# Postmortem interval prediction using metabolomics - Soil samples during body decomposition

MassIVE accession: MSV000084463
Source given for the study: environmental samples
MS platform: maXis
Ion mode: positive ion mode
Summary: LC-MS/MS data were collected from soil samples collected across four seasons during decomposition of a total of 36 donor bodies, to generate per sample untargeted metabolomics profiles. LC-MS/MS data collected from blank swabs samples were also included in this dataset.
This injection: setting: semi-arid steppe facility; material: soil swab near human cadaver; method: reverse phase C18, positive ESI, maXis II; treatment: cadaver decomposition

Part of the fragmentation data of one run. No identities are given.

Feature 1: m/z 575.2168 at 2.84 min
MZ	Relative
233.0768	4
249.0999	4
261.0963	9
265.1341	2
267.1257	2
307.1461	2
337.0071	2
337.1019	24
365.1317	27
366.0988	2
366.1381	8
443.1847	2
572.1935	3
575.2095	100

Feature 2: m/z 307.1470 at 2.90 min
MZ	Relative
155.0815	9
158.1002	9
181.0270	10
202.0655	9
229.1456	11
251.0988	9
261.1536	10
263.0210	9
270.2085	8
273.1479	9
288.1201	11
290.1342	9
305.1274	9
307.1469	100

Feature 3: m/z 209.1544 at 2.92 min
MZ	Relative
95.0600	13
121.0302	15
123.0775	16
133.1013	14
148.0532	14
149.0374	31
149.0602	43
151.1195	16
162.0053	13
165.0936	13
175.1501	17
177.0535	14
192.0971	13
209.1565	100

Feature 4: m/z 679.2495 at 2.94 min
MZ	Relative
86.0352	2
101.0638	2
169.0893	2
263.1689	2
337.1040	33
338.1124	8
363.1704	3
365.1339	100
365.2198	2
366.1413	20
367.1415	6
369.0615	3
403.1588	2
631.3083	2

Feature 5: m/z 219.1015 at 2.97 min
MZ	Relative
80.9723	20
105.0388	17
129.0685	19
147.1202	16
155.1063	4
159.0772	18
189.0872	48
190.0834	27
202.1128	19
203.0939	16
215.0273	40
216.0270	19
217.0808	11
219.1030	100

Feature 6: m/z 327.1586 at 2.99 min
MZ	Relative
137.0552	53
141.0610	37
145.0694	40
163.0660	78
175.0832	38
176.0738	33
181.0463	35
251.1123	33
273.1114	41
289.1523	40
309.2053	81
325.0853	38
325.1246	56
325.1970	100

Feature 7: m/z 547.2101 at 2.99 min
MZ	Relative
233.0864	5
245.1351	3
271.0940	3
283.1381	3
285.1278	100
286.1336	27
287.1237	4
303.1077	3
305.1269	4
319.1188	4
337.1021	72
338.1044	10
339.1092	5
547.2074	11

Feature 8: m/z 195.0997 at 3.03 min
MZ	Relative
107.0518	20
135.0781	16
136.0823	5
149.0473	16
149.0970	14
173.9872	11
177.0759	13
179.1149	21
195.1010	100

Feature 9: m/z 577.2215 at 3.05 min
MZ	Relative
261.1073	47
262.1053	18
265.1424	72
266.1491	13
267.1503	17
291.1192	15
307.1484	33
337.0990	100
338.1000	24
365.0947	35
365.1298	78
366.1384	27
575.1587	10
575.1986	26

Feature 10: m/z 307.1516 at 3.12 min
MZ	Relative
103.0541	2
106.0358	2
113.0972	2
127.0279	2
165.0513	2
180.9455	2
237.1469	2
249.0695	2
263.0801	2
288.2019	3
289.1419	5
305.1115	2
305.1458	2
307.1507	100

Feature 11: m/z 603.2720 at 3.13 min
MZ	Relative
181.0495	100
185.0848	52
209.0576	31
209.0812	34
255.0829	91
259.0959	31
291.1150	41
323.1432	24
337.1002	83
338.1140	24
365.1389	79
393.1930	24
415.1604	24
417.1433	45

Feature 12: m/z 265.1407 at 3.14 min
MZ	Relative
105.0315	6
164.0506	5
189.0885	7
189.1269	7
191.0715	5
207.1289	8
209.1032	6
209.1224	7
240.0732	5
246.1373	5
249.1113	33
249.1454	13
263.1182	8
265.1414	100

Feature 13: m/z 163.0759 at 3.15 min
MZ	Relative
104.9971	43
105.0342	100
106.0211	60
131.0398	47

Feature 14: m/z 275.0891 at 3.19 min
MZ	Relative
105.0348	33
107.0508	28
107.0805	19
108.0438	22
119.0885	14
169.0581	21
175.1539	18
211.0683	18
237.1511	15
238.1474	18
239.1276	16
251.0196	18
259.1326	15
275.0868	100

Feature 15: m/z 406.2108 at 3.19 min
MZ	Relative
149.0539	86
191.1087	76
209.0832	70
219.0340	72
219.0890	71
231.1081	69
233.1121	100
267.0583	72
355.1362	86
367.1364	79
372.2455	91
389.1805	93
396.1141	86
404.1733	80

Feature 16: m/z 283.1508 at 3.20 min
MZ	Relative
109.0624	54
115.0541	54
143.1010	58
148.0696	45
153.0793	72
207.0859	53
228.2090	46
239.0675	49
247.2341	100
265.2538	91
266.1216	58
267.1547	57
267.1911	56
281.1182	47

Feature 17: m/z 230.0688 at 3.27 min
MZ	Relative
105.0333	100
106.0332	12
149.0611	18
150.0523	13
151.0701	6
160.9945	12
163.0270	19
179.0041	14
181.0385	12
197.0173	27
207.0474	11
212.1000	15
215.0216	37
230.0667	40

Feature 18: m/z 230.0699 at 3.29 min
MZ	Relative
91.0261	19
105.0339	100
109.1074	24
111.0759	24
113.0919	17
149.0589	37
150.0651	29
160.9921	28
178.9791	20
179.0021	32
193.1125	16
197.0122	42
199.0521	15
215.0162	33

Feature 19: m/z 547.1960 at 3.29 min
MZ	Relative
233.0755	11
337.1043	100
337.1566	2
338.1090	19
339.1120	4

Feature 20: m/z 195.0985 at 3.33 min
MZ	Relative
88.9546	6
89.0303	10
113.0517	7
153.0531	8
153.0856	7
159.0743	9
172.9801	5
177.0862	13
179.1006	8
191.0460	5
195.0966	100

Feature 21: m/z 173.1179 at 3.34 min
MZ	Relative
101.0110	14
105.0325	45
109.0994	42
110.1046	15
143.0743	7
150.0087	12
155.0804	10
155.1009	10
157.1041	8
173.1200	100

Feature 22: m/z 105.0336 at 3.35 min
MZ	Relative
105.0083	13
105.0325	100
105.0851	4

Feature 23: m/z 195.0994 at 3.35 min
MZ	Relative
135.0715	1
195.1001	100

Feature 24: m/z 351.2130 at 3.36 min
MZ	Relative
105.0395	3
111.0783	3
153.0917	3
170.0458	3
181.8989	2
195.1068	4
268.1638	3
293.1384	5
332.0930	3
333.1677	4
349.0683	2
349.1208	4
349.1602	16
351.2154	100

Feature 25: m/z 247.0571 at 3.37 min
MZ	Relative
119.0810	30
141.0925	25
152.1155	33
171.0904	28
171.1042	23
173.1048	31
181.0392	41
181.1207	35
189.0829	25
189.1111	100
190.1006	36
228.1920	22
229.1156	48
230.1125	34

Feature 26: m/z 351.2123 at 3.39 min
MZ	Relative
192.1134	6
193.0872	7
203.0112	6
205.1146	6
217.0346	6
251.1141	7
317.2131	10
333.1383	6
333.1962	6
335.2263	8
349.0784	10
349.1651	15
349.2299	6
351.2140	100

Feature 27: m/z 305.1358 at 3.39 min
MZ	Relative
100.0447	6
105.0336	10
145.0858	9
147.0557	7
157.0876	6
203.1881	7
206.0833	5
233.1493	6
246.1116	6
261.0745	6
289.1327	5
298.1548	6
302.1832	6
305.1328	100

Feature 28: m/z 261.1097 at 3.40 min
MZ	Relative
97.0975	35
107.0830	41
112.0485	45
113.9236	50
123.0856	41
125.0961	100
137.1008	39
153.1187	53
169.0747	42
173.1007	50
222.0408	45
227.1669	47
235.0960	40
243.0456	37

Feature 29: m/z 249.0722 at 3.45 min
MZ	Relative
115.0543	12
123.0378	14
127.0731	18
129.0524	47
189.0522	7
209.0753	12
225.0373	10
230.1474	9
233.0319	10
240.1605	23
249.0720	100

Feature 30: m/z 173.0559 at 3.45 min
MZ	Relative
98.1019	74
123.0452	52
127.0845	100
132.0025	74
151.0264	20
155.1102	96

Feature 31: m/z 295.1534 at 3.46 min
MZ	Relative
109.0668	5
151.1133	7
163.0549	5
163.0958	6
178.0716	4
179.0705	5
181.1603	5
211.0727	7
255.2140	5
276.1979	10
293.1376	6
293.1750	10
293.2118	5
295.1523	100

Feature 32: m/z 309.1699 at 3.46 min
MZ	Relative
125.0920	68
147.0796	47
197.1572	37
201.0515	43
201.1204	37
223.0819	38
235.0550	47
257.1456	35
262.1419	45
273.1869	53
283.0244	38
291.1532	55
291.1913	44
307.1386	100

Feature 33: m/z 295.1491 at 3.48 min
MZ	Relative
93.0724	7
97.0628	5
151.1169	6
171.1106	7
172.0364	8
180.0790	7
180.1439	7
181.0407	7
196.9787	5
207.0454	8
261.1444	5
267.0505	6
293.1277	8
295.1510	100

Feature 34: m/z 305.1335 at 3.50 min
MZ	Relative
159.0990	99
179.1067	75
183.1093	99
197.0047	100
201.0455	66
231.1457	75
238.0534	99
239.0345	78
249.1134	75
249.1732	74
267.1805	71
272.2000	68
276.0835	72
288.2057	84

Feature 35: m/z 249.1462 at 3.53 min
MZ	Relative
106.0361	5
107.0517	8
121.8938	2
129.0464	6
175.0740	4
179.0213	4
182.0612	3
188.1354	8
205.1883	9
219.1580	4
231.1105	6
232.1355	7
249.1424	100

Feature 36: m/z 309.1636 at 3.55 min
MZ	Relative
99.0418	8
103.0590	9
105.0362	10
127.0784	12
145.0977	9
250.0101	8
273.1826	16
289.2752	9
291.1288	8
291.1912	16
293.2111	16
307.1562	17
307.1844	12
309.1674	100

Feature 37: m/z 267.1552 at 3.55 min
MZ	Relative
95.0844	10
99.0466	8
127.1055	8
137.1324	10
168.1086	9
175.0058	8
191.1727	13
193.0687	12
228.1718	12
241.9897	9
244.0958	9
249.1506	10
250.0892	8
267.1529	100

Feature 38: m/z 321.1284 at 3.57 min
MZ	Relative
106.9745	4
123.0310	5
124.0409	3
137.0591	3
161.0924	3
171.1077	4
189.0987	7
194.0812	4
221.0717	4
237.1156	3
275.1237	4
319.0906	4
319.1475	11
321.1295	100

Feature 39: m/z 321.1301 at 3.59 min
MZ	Relative
99.0780	71
105.0089	71
123.0411	100
141.0929	70
207.0998	69
221.0732	82
233.1315	75
237.1158	75
241.0854	70
256.1016	82
258.1548	71
287.1515	67
305.1740	69
319.1172	90

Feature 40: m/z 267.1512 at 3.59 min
MZ	Relative
97.0619	35
121.0976	45
131.0809	50
143.0865	42
175.0732	32
207.0927	37
213.0830	40
231.2104	34
233.1357	40
245.0739	100
248.1467	37
248.1635	34
249.2014	38
259.0725	33

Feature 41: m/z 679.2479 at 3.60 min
MZ	Relative
129.0618	2
335.1805	4
337.1019	56
337.1973	2
338.1075	13
339.1089	3
349.1979	4
365.0335	5
365.0544	4
365.1335	100
366.1364	33
367.1104	5
367.1412	4
367.1822	3

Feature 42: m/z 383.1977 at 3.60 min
MZ	Relative
95.0387	24
123.0357	47
167.0658	37
177.0760	19
187.1081	17
209.1566	19
211.1235	19
217.1120	25
225.1058	19
264.2317	22
265.1482	16
305.1858	17
381.1884	100
381.2303	30

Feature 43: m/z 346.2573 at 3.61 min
MZ	Relative
105.0373	11
106.0331	8
139.0728	10
161.1339	9
163.0775	14
164.0714	20
165.0805	10
198.1040	8
211.1304	9
232.1523	17
251.1562	9
294.2123	8
327.1884	10
346.2591	100

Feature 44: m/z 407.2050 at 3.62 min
MZ	Relative
149.0621	14
227.0284	17
251.1191	27
253.0658	13
285.0791	13
337.0886	15
339.1453	15
346.1107	12
348.1111	15
373.0951	12
391.2690	15
405.1352	26
405.1913	80
407.2014	100

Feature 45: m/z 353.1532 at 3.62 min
MZ	Relative
93.0666	8
153.0568	15
180.0968	8
188.0544	8
219.1353	7
237.1348	9
299.0020	8
307.1492	8
319.1486	11
337.1718	7
337.2133	7
351.1720	46
351.2158	100
353.1531	40

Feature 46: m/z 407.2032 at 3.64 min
MZ	Relative
150.0216	8
174.1317	8
197.0213	8
251.1164	8
290.2041	8
311.1743	9
373.2071	7
387.2266	9
387.2702	8
390.1985	8
391.1981	7
405.1555	7
405.2000	16
407.2024	100

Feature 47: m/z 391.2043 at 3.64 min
MZ	Relative
149.0243	7
169.0527	9
171.0981	12
179.0643	7
179.0952	8
183.1165	9
184.1130	8
251.1165	12
373.1867	24
374.2028	8
389.1475	20
389.2101	26
389.2521	37
391.2045	100

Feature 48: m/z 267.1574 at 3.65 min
MZ	Relative
97.0454	12
111.1189	12
149.0891	16
169.0854	12
177.1593	12
183.1380	14
187.1237	12
191.1454	11
211.1501	12
223.0814	13
229.1752	15
249.1507	32
265.2433	13
267.1552	100

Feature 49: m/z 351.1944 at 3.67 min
MZ	Relative
106.0606	25
119.0873	25
134.0881	25
153.0959	24
183.0459	26
183.0927	27
202.0802	22
207.1084	35
211.1280	54
237.0501	25
250.1347	24
333.1756	23
349.1597	100
349.1928	97

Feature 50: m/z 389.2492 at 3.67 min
MZ	Relative
107.0823	3
111.0809	4
163.0760	4
209.1215	4
212.0617	4
217.0886	3
266.1024	4
300.7802	4
331.1093	4
370.1930	5
371.1318	4
371.2054	4
387.2102	6
389.2500	100

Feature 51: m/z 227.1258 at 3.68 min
MZ	Relative
121.0618	5
125.0642	6
149.0621	11
163.1160	25
164.1140	8
175.1268	5
181.1244	10
186.1024	5
208.1411	5
209.0845	5
209.1125	11
209.1505	11
211.0707	5
227.1233	100

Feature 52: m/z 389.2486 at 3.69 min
MZ	Relative
227.1237	4
229.1120	6
277.0749	4
291.0752	5
337.1146	9
351.1242	4
369.1309	9
370.1345	7
373.1841	7
387.1404	8
387.1704	7
387.2173	5
387.2426	6
389.2494	100

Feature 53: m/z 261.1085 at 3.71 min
MZ	Relative
105.0367	52
135.1243	48
155.1085	60
165.0457	50
169.1005	66
189.1191	63
201.0611	100
205.0705	70
215.0035	44
225.0847	93
227.1544	40
232.0858	38
243.1179	47
245.1256	59

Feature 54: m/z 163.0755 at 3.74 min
MZ	Relative
105.0356	33
163.0736	100

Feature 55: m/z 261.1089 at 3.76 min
MZ	Relative
105.0280	100
121.1034	39
135.0802	75
138.1024	32
144.1094	98
207.1346	59
219.0996	88
243.1660	88
244.1268	42
247.0788	95
255.0109	92

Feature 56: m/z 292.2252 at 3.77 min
MZ	Relative
85.1051	5
95.0870	9
137.1063	7
195.1346	5
211.1610	5
233.0778	8
245.1102	6
251.1221	6
257.1090	5
273.0864	6
274.2223	6
275.1918	9
275.2201	6
292.2227	100

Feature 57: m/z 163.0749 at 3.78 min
MZ	Relative
105.0027	13
105.0341	56
107.0891	11
132.0470	12
145.1020	19
163.0778	100

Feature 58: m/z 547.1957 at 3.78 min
MZ	Relative
127.1172	3
233.0738	11
281.0467	3
291.1925	2
337.1022	100
338.1057	18
339.1099	4
365.1320	3

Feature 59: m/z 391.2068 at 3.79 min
MZ	Relative
149.0598	45
165.0247	31
165.1281	35
207.0404	30
233.0707	34
240.1651	34
259.0314	31
297.0250	42
345.1327	33
353.1600	42
375.2079	40
389.1611	32
389.2003	57
391.2101	100

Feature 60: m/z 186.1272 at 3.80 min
MZ	Relative
103.0768	13
115.0496	17
121.0639	9
127.0998	15
140.1049	13
145.1046	19
159.0741	12
163.0515	14
163.1140	55
169.1130	13
181.1244	36
182.1110	15
182.1247	13
186.1303	100

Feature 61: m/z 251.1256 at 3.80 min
MZ	Relative
137.1102	100
149.0975	83
159.0773	58
161.0839	91
165.1005	87
168.0105	54
189.0957	78
191.1009	77
193.0927	57
205.0655	54
206.1232	48
234.9998	33
235.1395	75
249.1057	39

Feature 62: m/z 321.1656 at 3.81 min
MZ	Relative
149.0514	16
188.0864	18
203.0800	24
203.1103	17
221.1226	16
243.0820	36
261.0609	19
265.1436	17
275.1584	15
277.1433	14
289.1089	15
319.1524	29
319.2012	31
321.1682	100

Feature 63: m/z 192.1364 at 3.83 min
MZ	Relative
105.0720	27
106.0683	14
107.0462	17
122.0933	26
161.0520	21
167.9580	19
173.1241	16
188.0238	12
192.1336	100

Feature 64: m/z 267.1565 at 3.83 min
MZ	Relative
131.0799	10
170.0770	12
171.0785	13
187.1521	11
197.0516	11
215.0169	9
234.1116	11
237.1325	11
247.1309	12
249.1170	14
249.1547	13
250.0886	10
251.0864	11
267.1551	100

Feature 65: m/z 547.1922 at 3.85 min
MZ	Relative
221.9537	3
231.0852	2
233.0768	26
265.1624	2
317.1712	2
335.1151	2
335.1899	6
337.0015	2
337.1042	100
338.0571	3
338.0993	14
339.1061	2
339.1399	4

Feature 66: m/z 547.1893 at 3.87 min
MZ	Relative
223.0986	2
233.0765	15
261.1103	4
285.0486	2
327.2048	3
335.1676	2
337.1028	100
338.1075	17
341.0954	2
357.0767	2
365.1318	3
545.2388	3

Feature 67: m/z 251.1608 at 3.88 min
MZ	Relative
95.0106	84
118.0642	66
127.0820	44
148.0782	55
233.1072	100
235.1707	58
249.1005	47

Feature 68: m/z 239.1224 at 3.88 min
MZ	Relative
117.0947	6
131.1092	11
159.0524	5
163.0340	8
163.0725	22
164.0820	9
165.1696	7
193.1250	7
209.0240	7
239.1207	100

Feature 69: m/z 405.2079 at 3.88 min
MZ	Relative
143.0658	35
167.0856	15
173.1315	17
213.1131	18
217.1081	23
227.0582	18
227.1275	33
228.1272	19
233.0770	23
245.1378	19
269.1433	16
387.1408	19
387.2033	100
388.2116	20

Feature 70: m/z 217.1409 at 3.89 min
MZ	Relative
145.0945	7
160.9875	8
163.1160	11
181.1144	9
183.0996	3
183.1229	4
197.0190	6
199.0918	7
201.0896	8
215.0159	22
217.1397	100

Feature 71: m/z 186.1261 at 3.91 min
MZ	Relative
97.0523	27
127.0829	55
145.0952	57
163.1102	100
167.1326	31

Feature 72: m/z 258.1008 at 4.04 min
MZ	Relative
79.0572	18
105.0309	26
117.0909	23
131.0909	21
159.1299	17
163.0755	51
164.0789	39
191.0705	21
193.1548	20
197.0108	70
215.0215	100
233.0340	18
241.2069	18
255.0579	22

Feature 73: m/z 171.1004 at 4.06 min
MZ	Relative
95.0883	14
97.0931	12
99.0449	22
101.0240	15
107.0553	10
107.0885	14
109.0926	10
111.0400	19
119.0884	11
123.0777	8
135.0825	23
143.1059	13
153.0567	11
171.1041	100

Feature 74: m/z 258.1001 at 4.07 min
MZ	Relative
102.9698	23
106.0368	27
124.1119	24
163.0713	50
164.0874	100
178.9936	26
181.1375	34
181.1609	31
191.0551	27
196.9999	28
203.0067	27
214.9863	24
215.0258	42
239.1180	31

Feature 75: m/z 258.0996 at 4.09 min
MZ	Relative
105.0316	40
106.0367	14
110.1047	9
117.0915	21
124.0537	11
160.9951	14
163.0695	11
164.0758	27
178.9975	19
189.0476	13
197.0105	65
215.0199	59
255.0570	9
258.1011	100

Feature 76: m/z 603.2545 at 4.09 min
MZ	Relative
181.0878	2
261.1070	38
262.1093	5
313.0962	2
363.1869	2
365.1327	100
366.1325	26
367.1524	4
367.2141	4

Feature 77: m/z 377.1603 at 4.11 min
MZ	Relative
105.0358	21
190.1115	16
191.1368	12
197.0149	29
197.0448	14
215.0156	15
219.0216	12
235.1741	13
258.1040	100
277.0733	17
289.1315	14
295.0788	31
313.0923	17
375.1652	18

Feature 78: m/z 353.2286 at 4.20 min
MZ	Relative
100.1097	4
108.0769	4
175.0857	4
183.1153	4
209.1431	5
223.1360	4
265.1117	3
293.2086	4
316.1855	4
335.1699	5
351.1421	9
351.1773	12
351.2076	20
353.2247	100

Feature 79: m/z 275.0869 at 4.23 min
MZ	Relative
106.0369	17
113.0964	12
119.0850	14
149.1357	19
159.1016	15
163.1087	9
196.0993	11
214.0825	9
215.0163	8
231.0845	11
237.1615	15
239.1053	8
273.1686	10
275.0832	100

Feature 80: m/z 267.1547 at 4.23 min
MZ	Relative
96.0235	14
111.1123	15
125.0611	11
151.1163	14
166.0876	11
183.1037	14
187.1489	11
234.1930	11
245.1051	11
248.1700	16
249.1147	11
249.1478	23
265.0764	11
267.1522	100

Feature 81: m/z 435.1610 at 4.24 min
MZ	Relative
97.1040	2
225.1101	1
235.1290	6
245.1395	1
246.1405	1
296.1516	1
347.1135	1
377.1591	4
417.2039	1
433.1598	1
433.2000	3
433.2190	3
433.2521	3
435.1616	100

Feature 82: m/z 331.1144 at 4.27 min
MZ	Relative
95.0849	11
105.0751	15
149.0609	100
159.1032	10
159.1216	10
199.9665	11
240.2221	11
275.1802	12
285.2115	13
290.1718	11
296.2283	12
311.1841	19
312.2138	13
314.2705	25

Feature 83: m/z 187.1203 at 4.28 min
MZ	Relative
107.0913	53
133.1057	70
168.1026	69
169.0751	100

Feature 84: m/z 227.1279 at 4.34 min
MZ	Relative
99.0434	41
105.0292	46
127.0415	50
127.1049	59
133.1030	100
135.0743	48
149.0534	64
150.0644	54
153.0397	45
163.0967	41
181.1270	44
181.1420	35
186.9276	44
220.9576	44

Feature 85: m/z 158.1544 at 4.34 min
MZ	Relative
120.5315	12
158.1578	100

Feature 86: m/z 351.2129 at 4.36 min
MZ	Relative
151.0881	3
164.0817	3
171.0094	3
175.1181	3
205.1221	3
217.0587	3
259.0240	5
315.1393	3
317.2346	4
335.2621	3
337.1166	3
349.1704	6
349.1999	7
351.2094	100

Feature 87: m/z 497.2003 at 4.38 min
MZ	Relative
143.1069	12
175.1139	20
233.0775	18
235.1346	25
261.1096	96
262.1220	17
291.0536	12
337.0965	13
377.1505	22
437.1752	23
495.2384	16
495.2798	28
495.3386	13
497.1954	100

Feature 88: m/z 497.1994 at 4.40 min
MZ	Relative
133.1029	9
193.1306	13
203.0552	9
235.1298	18
259.0970	14
261.1088	46
323.1389	9
337.1123	19
339.1317	11
437.1595	19
437.1877	16
495.2284	19
495.2651	11
497.2053	100

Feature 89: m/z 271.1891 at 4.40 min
MZ	Relative
117.0582	5
141.0870	5
143.0692	5
183.1381	5
203.0939	6
206.9801	4
217.1956	8
226.2356	8
231.1470	5
235.2129	13
251.1520	5
254.1421	5
269.2552	6
271.1874	100

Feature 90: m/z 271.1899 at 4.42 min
MZ	Relative
99.0820	41
111.1079	50
129.8606	30
143.1168	73
198.1502	52
211.1720	100
234.2005	41
235.1665	25
235.1860	30
247.0539	34
252.1600	54
253.1471	38
254.2064	67
269.1555	34

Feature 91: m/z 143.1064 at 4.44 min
MZ	Relative
107.0384	25
125.0976	33
143.1040	100
